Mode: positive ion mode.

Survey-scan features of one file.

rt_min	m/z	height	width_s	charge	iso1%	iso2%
0.06	130.006	1.0e1	6	-	-	-
0.08	145.936	2.9e1	4	-	-	-
0.09	163.941	8.1e0	6	-	-	-
0.10	114.967	1.3e1	2	-	-	-
0.11	135.944	7.1e0	3	-	-	-
0.12	145.932	3.0e1	4	-	-	-
0.12	118.944	9.9e0	5	-	-	-
0.13	186.958	4.0e1	16	-	-	-
0.13	182.975	1.5e1	5	-	-	-
0.14	143.958	2.4e1	5	-	-	-
0.14	158.003	1.9e1	7	-	-	-
0.14	156.967	1.2e1	2	-	-	-
0.16	117.936	2.5e1	11	-	-	-
0.16	115.969	1.1e1	6	-	-	-
0.18	241.884	2.0e1	11	-	-	-
0.18	114.970	1.3e1	6	-	-	-
0.18	263.862	8.1e0	7	-	-	-
0.20	184.987	6.1e0	2	-	-	-
0.21	135.946	1.4e1	2	-	-	-
0.23	158.007	1.7e1	8	-	-	-
0.23	115.962	6.1e0	4	-	-	-
0.25	106.989	8.0e0	8	-	-	-
0.25	130.006	6.8e0	2	-	-	-
0.28	453.796	7.1e0	5	-	-	-
0.29	182.967	1.5e1	3	-	-	-
0.29	163.941	9.1e0	10	-	-	-
0.30	139.967	1.6e1	4	-	-	-
0.31	145.935	3.2e1	4	-	-	-
0.36	158.003	1.8e1	5	-	-	-
0.36	107.949	1.2e1	10	-	-	-
0.36	130.010	6.1e0	5	-	-	-
0.36	139.964	1.5e1	6	-	-	-
0.36	101.964	6.1e0	4	-	-	-
0.39	258.891	1.3e1	3	-	-	-
0.40	117.935	2.6e1	12	-	-	-
0.40	106.994	6.1e0	3	-	-	-
0.41	143.959	3.0e1	28	-	-	-
0.44	135.949	1.9e1	3	-	-	-
0.44	139.964	1.2e1	5	-	-	-
0.46	186.957	3.3e1	3	-	-	-
0.46	114.969	1.4e1	8	-	-	-
0.46	142.959	1.4e1	7	-	-	-
0.46	241.887	1.3e1	7	-	-	-
0.48	102.015	1.1e1	9	-	-	-
0.48	195.912	9.1e0	4	-	-	-
0.49	135.943	1.5e1	3	-	-	-
0.50	107.946	9.1e0	7	-	-	-
0.50	100.933	6.1e0	4	-	-	-
0.52	139.958	1.2e1	4	-	-	-
0.54	118.940	1.3e1	6	-	-	-
0.55	139.025	9.1e0	7	-	-	-
0.57	158.003	1.7e1	5	-	-	-
0.57	130.008	1.1e1	5	-	-	-
0.57	156.971	8.1e0	4	-	-	-
0.61	117.936	2.9e1	5	-	-	-
0.61	102.012	1.4e1	3	-	-	-
0.62	258.886	1.4e1	4	-	-	-
0.62	112.953	1.4e1	7	-	-	-
0.63	186.960	3.4e1	11	-	-	-
0.63	100.929	6.1e0	4	-	-	-
0.64	159.969	1.1e1	4	-	-	-
0.65	145.929	2.3e1	8	-	-	-
0.65	142.960	8.1e0	4	-	-	-
0.66	101.966	7.8e0	2	-	-	-
0.67	281.043	6.4e0	5	-	-	-
0.70	527.878	5.1e1	3	-	-	-
0.70	498.903	3.6e1	4	-	-	-
0.70	152.040	2.4e1	4	-	-	-
0.70	145.942	2.3e1	3	-	-	-
0.70	302.895	1.6e1	4	-	-	-
0.71	100.026	5.1e1	4	-	-	-
0.71	301.903	4.7e1	4	-	-	-
0.71	300.900	4.7e1	4	-	-	-
0.71	411.928	4.5e1	4	-	-	-
0.71	701.780	4.2e1	3	-	-	-
0.71	612.888	4.1e1	3	-	-	-
0.71	452.892	3.4e1	4	-	-	-
0.71	757.825	3.3e1	3	-	-	-
0.71	450.901	3.0e1	4	-	-	-
0.71	110.265	2.9e1	3	-	-	-
0.71	265.933	2.3e1	2	-	-	-
0.71	588.814	1.6e1	4	-	-	-
0.71	113.014	1.4e1	4	-	-	-
0.71	310.896	1.2e1	2	-	-	-
0.71	102.027	1.0e1	3	-	-	-
0.71	469.915	8.2e0	3	-	-	-
0.72	446.826	4.1e1	4	-	-	-
0.72	123.043	3.8e1	4	-	-	-
0.72	528.886	3.8e1	4	-	-	-
0.72	703.779	3.3e1	3	-	-	-
0.72	105.005	3.2e1	5	-	-	-
0.72	115.990	3.1e1	3	-	-	-
0.72	153.033	2.4e1	3	-	-	-
0.72	116.985	2.4e1	4	-	-	-
0.73	269.954	4.6e1	3	-	-	-
0.73	614.864	2.6e1	3	-	-	-
0.73	185.960	2.3e1	4	-	-	-
0.74	156.015	1.9e1	4	-	-	-
0.79	1009.470	4.3e1	2	-	-	-
0.85	134.046	4.6e1	5	-	-	-
0.85	120.067	4.4e1	2	-	-	-
0.85	131.053	4.4e1	3	-	-	-
0.85	298.988	3.5e1	4	-	-	-
0.86	456.879	1.6e1	3	-	-	-
0.86	521.920	1.2e1	4	-	-	-
0.87	252.971	4.6e1	3	-	-	-
0.87	118.085	4.6e1	2	-	-	-
0.90	591.041	2.7e1	2	-	-	-
0.90	130.971	1.3e1	4	-	-	-
0.90	828.838	8.1e0	4	-	-	-
0.93	385.091	3.6e1	3	-	-	-
0.94	1227.364	5.1e1	3	-	-	-
0.94	686.241	4.4e1	2	-	-	-
0.94	109.028	3.8e1	2	-	-	-
0.95	558.089	5.1e1	4	-	-	-
0.95	475.177	4.7e1	3	-	-	-
0.95	115.040	3.8e1	4	-	-	-
0.95	157.014	2.6e1	4	-	-	-
0.95	189.040	2.4e1	5	-	-	-
0.96	414.045	4.3e1	4	-	-	-
0.96	337.083	3.9e1	3	-	-	-
0.96	664.131	2.1e1	3	-	-	-
0.96	106.050	1.3e1	10	-	-	-
0.96	836.122	4.8e1	4	-	-	-
0.96	776.109	4.3e1	3	-	-	-
0.96	494.009	2.3e1	5	-	-	-
0.97	797.125	5.2e1	3	-	-	-
0.97	643.169	3.9e1	3	-	-	-
0.97	518.999	2.7e1	4	-	-	-
0.98	861.123	2.7e1	2	-	-	-
0.99	495.013	4.4e1	6	-	-	-
0.99	174.890	2.3e1	5	-	-	-
0.99	321.962	2.0e1	5	-	-	-
0.99	304.158	1.1e1	4	-	-	-
1.00	500.119	1.0e1	4	-	-	-
1.01	104.071	1.0e1	3	-	-	-
1.01	487.033	1.1e1	4	-	-	-
1.04	493.033	7.1e0	3	-	-	-
1.05	129.017	9.1e0	4	-	-	-
1.07	134.044	1.0e1	13	-	-	-
1.07	105.115	6.5e0	10	-	-	-
1.07	361.930	6.1e0	6	-	-	-
1.08	133.060	1.8e1	7	-	-	-
1.09	230.991	2.5e1	9	-	-	-
1.11	157.014	3.1e1	4	-	-	-
1.11	113.966	1.7e1	8	-	-	-
1.12	543.129	2.3e1	2	-	-	-
1.12	369.013	7.1e0	5	-	-	-
1.14	177.957	1.3e1	7	-	-	-
1.14	152.065	6.1e0	7	-	-	-
1.17	101.027	1.0e1	4	-	-	-
1.18	276.122	5.2e1	4	-	-	-
1.18	113.963	2.5e1	7	-	-	-
1.19	362.989	2.7e1	3	-	-	-
1.19	396.032	2.7e1	5	-	-	-
1.19	229.963	1.7e1	6	-	-	-
1.19	127.043	1.4e1	7	-	-	-
1.19	301.984	9.1e0	7	-	-	-
1.21	141.959	3.7e1	13	-	-	-
1.21	128.953	2.5e1	19	-	-	-
1.22	233.971	6.1e0	3	-	-	-
1.23	101.022	9.1e0	5	-	-	-
1.24	242.992	4.6e1	4	-	-	-
1.24	114.969	1.0e1	4	-	-	-
1.25	277.104	4.2e1	3	-	-	-
1.25	158.964	3.1e1	5	-	-	-
1.25	277.035	2.4e1	4	-	-	-
1.25	147.070	1.1e1	3	-	-	-
1.26	117.935	7.1e0	4	-	-	-
1.26	125.026	7.1e0	3	-	-	-
1.27	152.060	3.6e1	8	-	-	-
1.27	174.083	1.1e1	3	-	-	-
1.29	383.078	1.7e1	4	-	-	-
1.29	241.971	8.1e0	4	-	-	-
1.30	308.093	4.8e1	3	1	20	-
1.30	279.026	9.1e0	5	-	-	-
1.31	219.107	3.9e1	3	-	-	-
1.31	136.066	3.8e1	4	-	-	-
1.31	189.040	2.2e1	6	-	-	-
1.31	349.978	1.3e1	4	-	-	-
1.31	133.055	1.1e1	4	-	-	-
1.32	143.035	3.0e1	7	-	-	-
1.33	124.037	3.2e1	4	-	-	-
1.33	113.026	3.2e1	4	-	-	-
1.33	464.979	1.5e1	7	-	-	-
1.33	275.988	1.2e1	5	-	-	-
1.33	301.982	9.1e0	3	-	-	-
1.34	451.047	1.6e1	3	-	-	-
1.34	462.977	1.2e1	5	-	-	-
1.34	114.971	8.9e0	8	-	-	-
1.35	141.013	1.9e1	5	-	-	-
1.35	463.984	1.2e1	3	-	-	-
1.35	175.120	8.1e0	5	-	-	-
1.37	113.965	2.8e1	11	-	-	-
1.37	322.078	1.9e1	5	-	-	-
1.38	117.934	7.1e0	3	-	-	-
1.38	357.945	6.1e0	5	-	-	-
1.39	127.036	1.3e1	4	-	-	-
1.40	189.044	1.4e1	5	-	-	-
1.40	495.019	6.1e0	5	-	-	-
1.41	269.969	2.6e1	6	-	-	-
1.41	246.979	1.5e1	7	-	-	-
1.42	175.022	2.3e1	4	-	-	-
1.42	466.980	1.1e1	6	-	-	-
1.42	130.055	1.1e1	7	-	-	-
1.42	157.997	1.0e1	3	-	-	-
1.43	104.053	3.5e1	5	-	-	-
1.43	191.019	1.9e1	6	-	-	-
1.43	115.041	1.3e1	5	-	-	-
1.43	268.959	1.3e1	5	-	-	-
1.43	102.054	1.3e1	3	-	-	-
1.43	152.056	1.2e1	3	-	-	-
1.44	381.072	3.3e1	7	-	-	-
1.45	431.959	2.9e1	6	-	-	-
1.45	130.967	2.6e1	10	-	-	-
1.45	158.965	3.0e1	3	-	-	-
1.45	147.077	1.1e1	3	-	-	-
1.46	263.015	1.6e1	7	-	-	-
1.47	125.025	3.3e1	4	-	-	-
1.47	453.951	1.8e1	3	-	-	-
1.47	130.047	1.4e1	3	-	-	-
1.47	115.035	1.0e1	4	-	-	-
1.48	201.957	2.5e1	2	-	-	-
1.48	299.968	1.4e1	5	-	-	-
1.48	443.963	1.4e1	2	-	-	-
1.48	588.044	1.1e1	5	-	-	-
1.49	461.973	4.4e1	4	-	-	-
1.49	320.150	2.0e1	5	-	-	-
1.50	454.985	1.5e1	6	-	-	-
1.50	322.586	9.1e0	6	-	-	-
1.50	258.947	7.9e0	5	-	-	-
1.51	123.007	2.8e1	5	-	-	-
1.52	116.073	6.1e0	4	-	-	-
1.53	442.975	3.9e1	7	-	-	-
1.53	189.124	2.2e1	3	-	-	-
1.53	148.057	2.1e1	4	-	-	-
1.54	147.030	4.9e1	5	-	-	-
1.54	175.024	4.9e1	6	-	-	-
1.54	442.981	4.2e1	3	-	-	-
1.54	435.973	3.2e1	6	-	-	-
1.54	874.948	2.7e1	3	-	-	-
1.54	322.081	2.5e1	8	-	-	-
1.54	492.905	1.9e1	3	-	-	-
1.55	173.969	6.1e0	3	-	-	-
1.56	263.008	1.3e1	6	-	-	-
1.56	201.956	4.2e1	6	-	-	-
1.56	406.147	1.9e1	7	-	-	-
1.56	451.989	1.4e1	3	-	-	-
1.57	291.953	2.7e1	8	-	-	-
1.57	314.969	1.0e1	3	-	-	-
1.58	229.153	3.4e1	3	-	-	-
1.59	187.110	1.5e1	4	-	-	-
1.60	673.165	2.1e1	5	-	-	-
1.60	117.935	1.3e1	3	-	-	-
1.61	188.090	1.2e1	4	-	-	-
1.61	133.059	6.1e0	4	-	-	-
1.62	158.965	5.2e1	7	1	10	-
1.62	381.078	1.8e1	7	-	-	-
1.62	145.937	1.3e1	7	-	-	-
1.62	189.042	1.1e1	7	-	-	-
1.63	130.049	4.2e1	7	-	-	-
1.63	104.107	1.5e1	7	-	-	-
1.64	348.071	3.1e1	5	-	-	-
1.64	256.127	1.5e1	6	-	-	-
1.65	130.968	3.4e1	7	-	-	-
1.65	169.011	2.0e1	6	-	-	-
1.65	361.962	1.4e1	4	-	-	-
1.65	135.951	7.8e0	6	-	-	-
1.67	115.041	7.8e0	3	-	-	-
1.67	148.058	1.0e1	6	-	-	-
1.70	128.953	2.8e1	8	-	-	-
1.70	215.949	1.5e1	5	-	-	-
1.72	337.090	2.0e1	5	-	-	-
1.72	127.040	9.8e0	4	-	-	-
1.72	184.970	6.1e0	5	-	-	-
1.73	348.076	1.6e1	5	-	-	-
1.74	117.935	1.6e1	8	-	-	-
1.74	158.001	1.1e1	7	-	-	-
1.74	281.057	8.1e0	5	-	-	-
1.75	139.005	1.4e1	3	-	-	-
1.75	242.996	6.1e0	4	-	-	-
1.76	128.950	4.6e1	9	-	-	-
1.77	130.966	3.4e1	6	-	-	-
1.78	170.086	1.8e1	4	-	-	-
1.78	143.034	6.1e0	6	-	-	-
1.78	121.066	4.5e1	4	-	-	-
1.80	278.568	1.9e1	4	-	-	-
1.80	364.057	1.5e1	5	-	-	-
1.80	349.049	1.2e1	3	-	-	-
1.81	409.091	1.7e1	3	-	-	-
1.82	538.118	4.0e1	7	-	-	-
1.82	229.153	3.5e1	7	-	-	-
1.82	613.145	2.5e1	4	-	-	-
1.82	106.053	9.1e0	5	-	-	-
1.82	343.098	8.1e0	4	-	-	-
1.83	169.013	1.2e1	4	-	-	-
1.83	130.969	4.4e1	10	-	-	-
1.83	114.967	1.2e1	4	-	-	-
1.83	277.074	1.1e1	5	-	-	-
1.84	145.933	1.8e1	4	-	-	-
1.84	143.961	1.6e1	4	-	-	-
1.84	102.011	7.1e0	6	-	-	-
1.84	540.122	7.1e0	4	-	-	-
1.88	113.963	4.2e1	22	-	-	-
1.88	612.062	1.0e1	2	-	-	-
1.88	381.094	1.0e1	6	-	-	-
1.89	298.569	3.6e1	3	-	-	-
1.89	171.988	1.0e1	4	-	-	-
1.89	189.958	5.1e1	5	-	-	-
1.89	217.955	3.5e1	4	-	-	-
1.89	124.043	8.7e0	3	-	-	-
1.89	242.565	7.1e0	3	-	-	-
1.90	145.965	1.5e1	4	-	-	-
1.91	328.658	6.1e0	4	-	-	-
1.92	169.006	2.4e1	3	-	-	-
1.94	241.154	3.7e1	2	-	-	-
1.94	170.042	3.4e1	2	-	-	-
1.94	118.085	6.1e0	3	-	-	-
1.94	169.015	2.8e1	5	-	-	-
1.94	111.972	8.1e0	4	-	-	-
1.95	145.930	1.3e1	5	-	-	-
1.96	636.083	1.6e1	4	-	-	-
1.96	184.993	6.1e0	3	-	-	-
1.97	349.066	3.8e1	3	-	-	-
1.99	229.152	2.2e1	3	-	-	-
1.99	121.066	1.9e1	3	-	-	-
2.00	111.021	2.1e1	8	-	-	-
2.01	186.957	1.9e1	6	-	-	-
2.02	130.052	8.8e0	3	-	-	-
2.04	156.974	6.1e0	5	-	-	-
2.05	116.073	2.7e1	3	-	-	-
2.06	284.102	4.9e1	5	-	-	-
2.08	322.087	1.1e1	3	-	-	-
2.09	115.966	1.0e1	8	-	-	-
2.11	114.969	1.6e1	3	-	-	-
2.11	142.958	7.1e0	3	-	-	-
2.11	120.080	6.1e0	4	-	-	-
2.13	126.956	8.0e0	9	-	-	-
2.16	112.957	1.4e1	18	-	-	-
2.16	123.044	1.0e1	5	-	-	-
2.17	128.950	4.6e1	10	-	-	-
2.18	130.008	1.1e1	5	-	-	-
2.18	112.015	9.1e0	9	-	-	-
2.20	158.003	1.6e1	4	-	-	-
2.20	166.084	1.0e1	6	-	-	-
2.21	186.958	3.0e1	4	-	-	-
2.21	145.049	9.9e0	5	-	-	-
2.23	193.927	7.1e0	5	-	-	-
2.24	169.979	1.3e1	3	-	-	-
2.24	114.975	1.2e1	5	-	-	-
2.25	100.505	7.1e0	7	-	-	-
2.27	112.019	7.0e0	3	-	-	-
2.27	351.099	1.8e1	3	-	-	-
2.27	241.881	9.1e0	5	-	-	-
2.27	275.888	7.1e0	4	-	-	-
2.28	130.052	1.0e1	2	-	-	-
2.29	171.996	6.4e0	7	-	-	-
2.29	171.155	6.1e0	2	-	-	-
2.30	111.023	1.9e1	13	-	-	-
2.30	166.089	1.5e1	6	-	-	-
2.30	139.022	9.1e0	3	-	-	-
2.31	140.045	2.0e1	2	-	-	-
2.31	158.007	2.0e1	6	-	-	-
2.31	115.963	1.3e1	5	-	-	-
2.31	102.013	1.2e1	12	-	-	-
2.32	538.128	4.1e1	2	-	-	-
2.32	141.059	1.3e1	6	-	-	-
2.33	110.017	7.1e0	7	-	-	-
2.34	154.994	8.1e0	3	-	-	-
2.35	215.135	2.0e1	5	-	-	-
2.36	179.049	2.6e1	6	-	-	-
2.37	139.968	1.1e1	6	-	-	-
2.38	258.876	6.1e0	4	-	-	-
2.38	143.963	1.2e1	7	-	-	-
2.38	159.961	1.1e1	5	-	-	-
2.38	348.173	6.1e0	3	-	-	-
2.40	318.162	1.7e1	2	-	-	-
2.41	158.002	2.7e1	13	-	-	-
2.41	145.929	1.9e1	2	-	-	-
2.41	142.964	6.1e0	7	-	-	-
2.42	186.956	3.0e1	9	-	-	-
2.42	305.123	1.8e1	3	-	-	-
2.43	137.962	8.1e0	4	-	-	-
2.45	111.021	2.3e1	24	-	-	-
2.45	102.018	9.1e0	7	-	-	-
2.46	169.053	3.8e1	2	-	-	-
2.47	154.995	1.3e1	5	-	-	-
2.47	117.937	8.1e0	5	-	-	-
2.49	110.021	7.0e0	5	-	-	-
2.49	145.931	2.3e1	5	-	-	-
2.51	286.174	2.5e1	2	-	-	-
2.51	115.970	1.3e1	7	-	-	-
2.51	100.507	6.1e0	4	-	-	-
2.52	139.022	8.1e0	4	-	-	-
2.53	111.984	9.9e0	3	-	-	-
2.55	112.019	9.1e0	4	-	-	-
2.56	103.054	5.2e1	3	1	6	-
2.56	107.049	1.7e1	3	-	-	-
2.58	745.381	1.3e1	3	-	-	-
2.58	156.969	7.6e0	4	-	-	-
